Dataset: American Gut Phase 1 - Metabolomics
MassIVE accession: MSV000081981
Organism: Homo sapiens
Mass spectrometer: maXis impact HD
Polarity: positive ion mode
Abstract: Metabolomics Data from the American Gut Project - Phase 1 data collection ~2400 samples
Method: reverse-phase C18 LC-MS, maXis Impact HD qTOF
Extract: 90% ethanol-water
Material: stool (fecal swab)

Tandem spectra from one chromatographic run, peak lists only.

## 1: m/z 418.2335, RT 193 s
120.0822	3
124.0763	4
134.0784	4
146.0856	3
160.0594	4
164.0687	3
166.0879	3
173.0169	4
174.0226	3
175.0898	6
180.1017	10
184.8706	3
192.0983	5
193.0889	3
220.0174	3
221.1219	3
227.0910	3
239.9337	3
247.1439	7
275.1412	5
275.1740	4
281.1219	3
284.1274	3
293.1512	21
294.1243	3
294.1590	56
295.1583	7
303.1677	20
304.1745	3
317.1623	4
334.0204	3
359.1126	3
371.2172	4
399.0963	3
416.2180	6
418.2324	100

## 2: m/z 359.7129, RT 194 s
89.0582	100
99.0399	6
133.0835	55
134.0872	8
144.0763	44
161.0619	13
166.0885	84
177.1090	33
188.1016	32
189.0394	6
207.0487	9
210.1150	25
217.1051	7
218.0850	8
221.1328	8
232.1289	22
233.0688	14
251.0798	7
254.0983	6
254.1430	12
261.1010	26
277.0966	8
296.1864	6
315.6601	5
318.1624	11
337.1732	7
347.2223	6
351.1942	27
358.1422	7

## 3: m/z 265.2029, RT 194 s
88.0738	8
93.0711	2
111.0964	2
112.1099	2
133.1004	2
150.0953	2
154.1242	2
155.0027	2
155.1260	2
157.1045	2
174.0874	2
179.1270	2
180.1396	2
187.1514	2
193.1030	2
198.1571	9
205.0222	2
206.1742	6
207.1606	11
208.0667	2
214.1732	2
215.1781	4
220.0023	2
235.1775	22
236.1763	5
244.1810	39
245.1827	2
252.2023	2
253.0750	2
265.2023	100

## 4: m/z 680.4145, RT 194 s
87.0415	10
89.0592	84
116.9243	6
131.0654	10
133.0843	100
134.0844	8
177.1115	71
221.1362	23
241.1206	6
257.0994	5
265.1585	9
272.0677	6
288.1431	6
310.2107	6
326.9594	6
332.1282	6
347.0677	6
383.0536	5
397.2468	19
409.1706	6
438.1901	6
441.2696	9
459.2798	10
482.1801	7
487.0566	6
557.2604	6
568.4500	7
606.2830	6
621.3108	6
636.3893	7
662.2959	6
662.4215	6
663.4188	6
678.0286	9
678.4186	6
680.4117	84

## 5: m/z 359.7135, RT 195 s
89.0585	100
89.0840	6
90.0591	8
103.0403	9
133.0857	30
134.0873	9
144.0749	38
153.0673	5
166.0888	48
177.1082	21
188.1000	54
207.0495	6
210.1161	25
210.9719	8
217.1059	7
232.1293	20
254.1429	11
261.1053	19
271.1237	6
276.1548	8
297.1214	5
301.0950	6
307.1798	7
315.6631	7
318.1566	17
319.1650	6
329.1808	9
329.6882	5
337.6762	6
351.2003	46
351.7028	8
352.2010	6

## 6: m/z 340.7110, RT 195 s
80.0521	12
84.0824	4
87.0429	10
89.0584	100
90.0624	6
102.0660	33
124.0776	13
133.0588	3
133.0840	57
146.0944	3
147.0935	3
153.1518	3
155.0961	27
156.0977	3
164.1073	4
168.1086	3
175.0315	4
177.1111	31
178.1142	7
193.0819	4
199.1226	4
221.1381	6
229.1209	4
240.9648	4
242.0699	4
246.9201	4
265.1547	4
274.0570	3
276.1374	4
287.1096	3
292.1326	7
338.6737	3
339.1660	5

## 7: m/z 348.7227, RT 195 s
80.0521	12
86.0331	9
89.0592	100
113.0589	6
124.0743	12
133.0834	60
134.0889	14
144.0788	11
146.0928	8
155.0979	21
164.0994	6
166.0902	31
175.0905	18
177.1118	39
184.0019	8
188.0797	9
188.1029	9
190.1214	9
210.1215	16
211.1073	7
216.1220	10
219.1279	7
221.1358	17
223.0904	6
227.1834	8
231.0548	8
239.0710	8
243.1489	10
253.1245	12
257.0956	7
265.1622	10
265.9356	7
267.1204	11
309.1849	8
313.1236	8

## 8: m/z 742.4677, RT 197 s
87.0439	4
89.0586	27
131.0652	4
133.0855	41
134.0888	2
135.0955	1
155.0658	1
165.1451	2
169.0599	1
170.0970	1
177.1094	10
178.1148	2
182.0810	1
265.1600	3
298.3143	1
309.1900	2
326.1334	2
405.0130	2
407.1121	1
421.1600	2
422.0318	2
423.7083	1
441.2623	1
636.8891	2
655.3593	1
686.0212	1
723.3748	2
723.4320	17
723.5236	1
724.4424	7
725.3362	2
725.4400	2
740.2957	1
740.3472	2
740.4650	100
742.4704	9

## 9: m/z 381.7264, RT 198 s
87.0418	4
89.0584	100
90.0615	4
124.0803	7
131.0689	5
133.0844	84
134.0871	7
144.0760	65
155.0976	10
166.0893	72
175.0950	4
177.1099	37
178.1116	4
188.1022	71
195.1204	3
199.1246	6
210.1145	49
217.1044	4
221.1383	22
232.1300	26
243.1520	3
254.1412	18
265.1643	8
276.1568	9
298.1669	3
309.1909	3
351.1971	7
362.2216	12
362.7231	14
373.2138	67
373.7153	18
374.2125	3

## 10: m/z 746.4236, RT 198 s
133.0841	5
179.0833	2
207.0885	3
213.0436	3
230.0964	2
257.1315	2
291.1493	2
308.1628	3
323.1300	2
324.1927	2
379.1609	2
423.1454	2
466.0760	2
481.5823	2
507.1866	2
519.1819	2
537.2734	2
551.1268	3
568.2404	4
571.1818	2
576.0936	3
579.2061	3
601.4645	3
647.1273	2
654.3861	2
671.7980	2
681.6285	2
689.1592	2
735.5497	2
739.0344	2
742.4658	2
743.4401	3
744.3823	2
744.4687	2
744.7523	2
746.4231	100

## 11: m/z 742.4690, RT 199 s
87.0425	6
89.0578	21
90.0659	3
91.0734	2
107.0717	2
117.0896	4
131.0710	5
133.0827	28
134.0692	3
175.0995	2
177.1092	10
180.9550	2
194.0490	2
221.0750	2
221.1382	4
227.1014	3
228.8934	2
238.0607	2
257.1213	3
265.1559	4
308.1247	3
309.9550	3
406.0907	3
462.1093	2
526.9107	3
548.1393	2
573.3433	3
596.0624	3
701.0732	2
715.4690	2
723.4376	27
724.4237	8
738.4093	2
740.3817	4
740.4635	100
742.4679	15

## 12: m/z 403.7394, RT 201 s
89.0582	100
91.0736	6
133.0846	73
144.0746	20
155.0941	6
166.0900	45
175.0953	9
177.1115	33
188.1016	39
196.0524	5
199.1284	6
210.1143	22
218.0988	5
221.1378	15
232.1318	18
240.1152	8
243.1467	9
254.1403	10
276.1517	14
279.1287	6
384.2373	24
384.3008	5
384.7398	8
385.2321	7
392.7489	6
393.2523	5
395.2256	45
395.7287	41
396.2307	5
402.2296	9

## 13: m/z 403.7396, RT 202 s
80.0530	16
89.0583	100
102.0666	15
133.0848	49
144.0760	42
166.0871	53
173.0820	9
177.1109	52
188.1040	90
206.1291	11
210.1166	13
217.1036	15
221.1357	44
232.1288	52
233.1305	19
237.0722	11
238.1027	9
246.1064	10
254.1457	22
298.1573	10
309.1844	12
321.1205	17
355.1756	11
359.1599	9
373.7129	17
381.1905	11
384.2353	18
384.7397	14
393.1870	9
394.8872	11
395.2281	31
395.7314	18

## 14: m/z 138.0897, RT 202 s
84.9361	3
94.0666	3
97.0633	3
98.0176	4
98.9474	3
105.0314	7
110.0975	3
118.9984	3
123.0655	13
125.9606	4
126.0453	4
126.9709	4
135.9770	5
138.0896	100

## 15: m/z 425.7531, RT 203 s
89.0583	100
102.0725	8
124.0757	8
133.0844	89
134.0873	7
144.0752	24
155.0987	21
166.0880	36
175.0947	12
177.1104	56
188.1023	57
189.0416	7
207.0473	9
210.1170	26
221.1362	14
232.1282	32
243.1481	15
254.1419	16
265.1612	8
301.1487	8
309.1899	15
368.1219	7
373.2089	7
406.2487	13
406.7584	11
415.2638	20
417.2398	54
417.7424	24
424.2146	7

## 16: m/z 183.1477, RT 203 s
79.0518	3
79.9861	5
85.0625	8
137.9608	2
138.0967	3
156.1367	100
157.1427	9
159.9659	6
164.0692	24
165.0728	3
168.0730	3
181.0419	4
183.1470	38

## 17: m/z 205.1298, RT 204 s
134.9785	3
149.0656	4
153.0950	2
159.0058	3
168.1329	3
178.0869	2
178.1185	19
189.0106	3
196.1263	5
205.1284	100

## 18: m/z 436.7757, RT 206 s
87.0428	15
89.0589	79
103.0395	5
113.0597	5
124.0789	5
131.0688	7
132.9955	5
133.0846	100
134.0846	10
144.0772	15
146.0905	5
155.1004	26
166.0896	19
175.0964	14
177.1114	42
188.1019	14
197.1119	6
199.1278	23
210.1113	8
221.1371	28
243.1524	8
265.1633	10
304.1387	5
309.1795	7
339.1229	5
371.2214	6
398.2127	4
418.2379	5
428.2587	27
428.7808	7
435.2183	18
436.7754	10

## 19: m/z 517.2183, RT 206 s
206.1118	6
228.1017	6
246.1058	9
254.1121	8
266.1014	9
268.1088	6
282.1187	6
284.1279	7
288.1239	10
295.1400	6
300.1181	8
312.1224	7
323.1409	6
346.1234	8
347.1316	6
347.1767	7
349.1877	6
361.1453	6
365.1828	6
393.1783	19
394.1803	14
411.1912	43
412.1894	10
421.1733	12
437.1994	11
453.1985	19
454.1952	9
463.1902	7
471.2144	23
481.1997	22
482.2080	6
489.2268	15
490.2174	7
499.2040	37
500.2023	8
517.2176	100

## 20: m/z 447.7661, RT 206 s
87.0427	25
89.0581	100
118.0928	12
133.0844	83
144.0766	33
145.1234	12
155.0975	27
166.0898	57
175.0932	12
177.1110	69
180.0993	33
182.0783	10
188.1023	58
199.1231	10
210.1178	43
221.1367	18
232.1275	21
240.1065	11
241.1285	9
243.1515	11
254.1419	34
276.1513	17
301.1541	12
303.1725	19
323.1366	9
419.2171	10
425.2214	10
428.2617	38
428.7688	22
436.7709	18
437.2444	9
439.2567	85
439.7464	11
439.7651	11

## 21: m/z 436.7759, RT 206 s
80.0578	5
85.0249	6
87.0434	13
89.0582	98
90.0597	5
102.0625	7
124.0836	11
131.0676	6
133.0843	100
134.0896	10
144.0747	25
155.0970	15
166.0881	33
175.0969	10
176.0326	4
177.1130	56
178.1186	4
188.1016	13
199.1242	16
210.1199	12
221.1385	40
235.1357	5
239.1449	6
243.1492	16
254.1344	6
265.1621	22
279.1096	5
287.1729	7
350.0841	4
384.7541	5
426.2607	5
428.2644	13
428.7645	12
435.2168	10

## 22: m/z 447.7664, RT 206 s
80.0541	8
87.0426	10
89.0582	47
102.0646	9
133.0848	100
144.0767	20
145.1327	12
155.1013	18
166.0891	46
177.1096	38
178.1190	8
180.0998	14
188.1018	26
199.1233	11
210.1138	45
211.1215	6
221.1349	15
232.1293	11
233.0672	7
243.1463	15
254.1408	26
296.1093	7
301.1631	6
303.1320	9
303.1671	21
328.1338	6
342.7250	6
354.6549	6
428.2672	24
428.7607	6
436.7756	9
439.2518	83
439.7539	19
440.2580	6

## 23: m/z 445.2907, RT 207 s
87.0429	9
89.0580	100
102.0671	24
133.0851	79
144.0776	28
147.0635	9
166.0884	37
175.0922	8
177.1112	55
180.0995	25
188.1024	38
207.0516	8
209.0348	7
210.1162	25
221.1378	20
243.1602	14
250.2177	9
254.1437	7
261.1310	7
265.1634	8
273.1203	6
277.1634	6
303.1701	30
317.1146	6
318.1491	9
322.1330	6
325.1486	6
380.0347	6
414.1084	6
428.2597	31
428.7656	9
436.7704	13
437.2744	9
439.2491	35
439.7682	6
443.2337	19

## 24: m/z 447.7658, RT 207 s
89.0607	70
102.0669	23
122.0737	14
133.0843	100
134.0860	11
144.0771	24
145.1332	24
163.0876	21
164.0688	17
168.1027	12
173.0763	16
175.1053	16
177.1119	51
180.1012	31
188.1019	48
192.0951	16
193.0500	62
210.1123	23
232.1298	25
237.0757	15
254.1424	19
277.1023	14
303.1653	22
325.1690	11
364.2052	19
387.1268	14
417.2341	21
428.2538	11
428.7714	11
429.2657	13
438.7124	15
439.2177	12
439.2550	52
439.7579	20
445.1200	17

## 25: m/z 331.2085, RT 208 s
89.0596	2
93.0684	2
124.0771	4
132.9636	2
138.0604	2
162.0576	1
178.0751	2
179.0053	1
184.0963	3
185.1101	2
190.0828	2
191.0754	2
194.8622	2
201.1306	3
203.1200	4
216.0868	2
216.1435	1
223.0578	1
227.0839	1
227.1073	2
229.1312	1
231.1158	3
236.0540	2
239.1173	2
248.0700	1
255.1066	1
263.0997	2
301.1363	2
308.1404	2
311.1466	2
320.1261	2
323.1135	1
329.1387	3
329.1915	13
329.2289	2
331.2076	100

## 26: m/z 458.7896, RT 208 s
80.0532	7
87.0424	10
89.0582	100
111.0711	6
124.0781	22
133.0849	87
144.0763	7
155.0977	21
166.0880	30
175.0994	7
177.1115	63
178.1151	9
188.1023	27
199.1226	18
208.1254	8
210.1155	21
221.1384	32
231.1468	4
232.1325	7
238.1403	5
239.1503	5
243.1549	30
254.1482	5
261.1259	5
265.1624	16
303.1436	7
309.1898	5
373.0979	4
375.1267	4
428.2378	6
439.2002	5
450.2937	8
450.7777	17
456.2082	7
457.2292	57

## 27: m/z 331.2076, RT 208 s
109.1012	2
124.0725	2
125.0707	2
127.0352	3
131.0787	2
138.0099	2
162.0894	3
165.0875	3
197.1018	3
199.1273	2
211.0755	2
215.1092	3
216.0203	3
227.1133	8
227.1953	2
238.0994	5
239.0807	3
255.1142	13
256.1012	2
256.1194	2
264.8801	2
268.0866	2
268.1288	2
273.0953	2
273.1314	2
295.0458	3
301.0872	2
301.1259	12
302.1228	2
303.1344	2
306.1704	2
320.1194	2
326.6638	3
329.1495	5
329.1893	18
331.2071	100

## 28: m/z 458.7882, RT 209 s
80.0542	12
87.0425	20
89.0583	80
90.0636	6
107.0672	6
124.0770	11
132.0724	5
133.0851	100
134.0912	6
144.0738	10
155.0985	19
166.0890	17
175.0916	6
177.1105	90
178.1169	6
186.1200	7
188.1003	24
199.1245	14
219.1238	6
221.1358	39
228.0973	6
232.1187	6
239.1418	8
243.1551	7
252.0580	5
254.1405	6
265.1590	11
303.1294	6
375.1149	7
397.2348	10
425.1698	7
450.2797	13
451.2658	5
457.2299	9

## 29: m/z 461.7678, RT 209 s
89.0588	100
90.0621	8
102.0648	9
124.0814	7
133.0852	84
134.0886	4
144.0749	16
166.0885	32
177.1098	22
188.1032	22
189.1075	7
194.0837	5
195.0983	4
199.1326	5
210.1121	9
220.0565	4
221.1359	31
222.1350	5
232.1302	10
243.1531	9
254.1414	8
265.1646	10
287.1343	5
317.1504	4
319.1674	6
375.1299	16
406.7494	6
429.2549	4
436.7221	5
438.2281	5
450.7795	4
459.2746	5
461.7715	6

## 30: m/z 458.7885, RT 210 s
80.0560	5
89.0584	98
91.0725	6
103.0372	6
107.0689	8
124.0795	10
126.0886	6
133.0842	100
144.0791	9
146.0914	13
155.0950	18
163.1213	7
166.0927	17
168.1085	8
171.0335	6
176.1071	6
177.1123	87
188.1044	10
199.1251	20
221.1406	21
232.1305	14
243.1503	10
244.1629	7
265.1595	9
283.1718	8
304.0953	6
339.1294	5
359.1446	5
375.1122	12
393.2045	8
403.0851	5
432.2725	5
450.2620	8
450.7799	8
456.3142	6
457.2268	6

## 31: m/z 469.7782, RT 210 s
80.0516	10
89.0576	100
109.1018	11
111.1103	10
127.1127	15
131.0666	18
133.0837	53
134.0879	18
144.0776	33
155.0989	22
166.0882	47
175.0945	13
177.1123	57
188.1046	35
209.1319	11
210.1165	17
211.1146	16
221.1349	45
232.1293	42
233.0655	10
254.1445	18
276.1578	16
277.0970	13
298.1431	10
304.1382	21
309.1838	11
345.1432	12
387.1633	14
447.7474	11
450.1632	12
450.2820	12
458.7837	21
461.2675	18
467.1707	23
467.2202	12
467.3060	14

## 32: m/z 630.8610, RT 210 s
83.0455	13
87.0426	40
89.0586	48
133.0850	77
134.9425	13
176.1077	17
186.0857	13
201.1094	16
217.0920	19
253.0999	13
261.1215	13
265.1785	18
303.1289	12
329.1357	15
375.2036	23
391.2179	13
393.2157	33
417.2157	17
437.2343	26
448.7658	20
459.2246	19
469.2437	18
590.3331	13
611.3530	67
611.8756	13
613.3444	17
617.4926	19
619.8666	23
620.3701	34
620.8767	29
621.3692	16
622.0192	16
622.3533	100
622.8543	71
623.3561	43
628.2850	19

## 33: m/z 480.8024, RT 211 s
80.0535	4
89.0583	100
122.0617	6
124.0787	10
133.0845	99
134.0859	5
144.0756	20
155.1008	11
161.1199	5
166.0892	31
175.0913	8
176.1093	5
177.1114	48
178.1130	12
179.1157	5
188.1016	24
199.1256	22
210.1169	15
219.1224	6
221.1106	6
221.1377	37
232.1285	15
240.1535	5
243.1509	14
265.1622	16
283.1852	7
285.1715	5
353.2098	4
441.2641	8
450.2398	5
472.2850	5
472.7940	4
473.7905	5
478.1770	5
479.2434	31

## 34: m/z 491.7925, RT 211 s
89.0587	100
117.0901	14
124.0792	12
133.0848	79
144.0774	21
155.0993	7
166.0872	54
177.1115	59
188.1014	23
189.0401	8
210.1141	30
221.1365	40
232.1294	27
249.1186	9
254.1436	11
261.1289	11
265.1689	9
276.1530	21
295.6916	19
298.1693	12
391.2003	8
472.2934	11
472.7899	13
480.8026	8
481.2648	8
481.3131	25
481.8109	9
483.2190	9
483.2795	45
483.7853	18
484.2801	13
489.4250	7
491.7996	24

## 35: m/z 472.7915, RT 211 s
80.0529	13
87.0409	12
89.0584	81
91.0748	7
103.0373	4
107.0650	6
111.0726	5
117.0907	4
124.0806	20
127.1096	5
133.0850	100
144.0782	8
145.0786	5
146.0922	11
155.0990	18
164.1026	9
166.0902	6
168.1062	10
177.1096	64
178.1134	7
186.1224	5
199.1224	15
221.1399	21
239.1515	6
243.1516	9
256.0938	4
261.1144	4
265.1589	6
298.1731	4
309.1939	4
437.2404	5
441.2658	3
457.2876	3
460.9888	4
461.0632	4
470.2316	6

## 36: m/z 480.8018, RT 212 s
87.0412	6
89.0582	85
102.0679	11
117.0891	6
131.0690	8
133.0842	100
144.0765	28
155.0987	10
164.1031	6
166.0902	19
177.1102	71
188.1027	16
199.0859	8
199.1240	42
210.1166	14
221.1379	51
222.1378	9
232.1282	5
239.1515	7
243.1512	22
254.1478	6
263.1440	5
265.1637	11
276.1524	5
309.1845	8
450.7834	5
472.2907	14
479.1250	5
479.2442	17
480.8081	9

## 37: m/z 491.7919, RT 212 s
89.0581	100
107.0678	6
124.0833	8
131.0686	9
133.0834	95
134.0867	7
144.0741	24
166.0927	9
177.1104	43
188.1000	27
193.0447	11
210.1171	24
221.1384	17
232.1283	14
237.0769	16
243.1436	8
254.1425	26
257.0435	8
265.1693	23
298.1704	13
305.1544	8
327.1846	7
472.2878	14
480.7990	17
481.2635	7
481.3058	17
483.2801	35
483.7826	36
484.2798	13
491.7946	12

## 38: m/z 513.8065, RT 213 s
87.0446	7
89.0583	100
118.0906	6
131.0669	8
133.0841	64
134.0891	8
144.0744	10
163.1025	6
166.0917	10
177.1121	43
188.1048	29
199.1230	8
210.1149	34
221.1400	21
232.1283	48
254.1409	17
265.1636	8
276.1541	18
298.1719	9
483.2726	6
494.8024	14
502.8153	16
503.3145	13
503.8268	11
505.2905	45
505.7903	41
506.2940	11
508.2795	7
512.2501	15

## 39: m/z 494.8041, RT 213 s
80.0534	14
84.0821	4
87.0423	10
89.0591	78
102.0694	17
111.0732	6
124.0791	12
131.0700	4
133.0849	100
134.0882	9
146.0923	7
149.0190	4
155.0990	35
166.0876	7
168.1088	9
174.1780	5
175.0942	10
177.1119	74
178.1162	8
193.0450	11
199.1217	23
208.1273	5
221.1358	30
222.1363	4
232.1265	9
237.0751	7
239.1437	6
243.1519	10
247.1408	4
265.1641	5
276.1537	4
354.2023	4
393.2065	4
398.2202	3
465.7135	4
475.2138	4

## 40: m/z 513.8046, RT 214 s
87.0433	7
89.0583	100
90.0617	12
117.0860	11
131.0643	8
133.0843	93
134.0864	14
144.0732	34
145.0147	8
166.0893	25
175.0933	12
177.1096	41
188.1024	47
189.1033	8
199.1246	10
210.1148	19
221.1390	33
232.1290	30
243.1455	20
254.1429	23
265.1653	9
276.1515	15
298.1679	19
319.1584	7
483.2799	9
494.2985	13
494.8055	14
502.8151	25
503.3150	24
504.3185	7
505.2912	65
505.7921	29
506.2841	9
511.3323	7
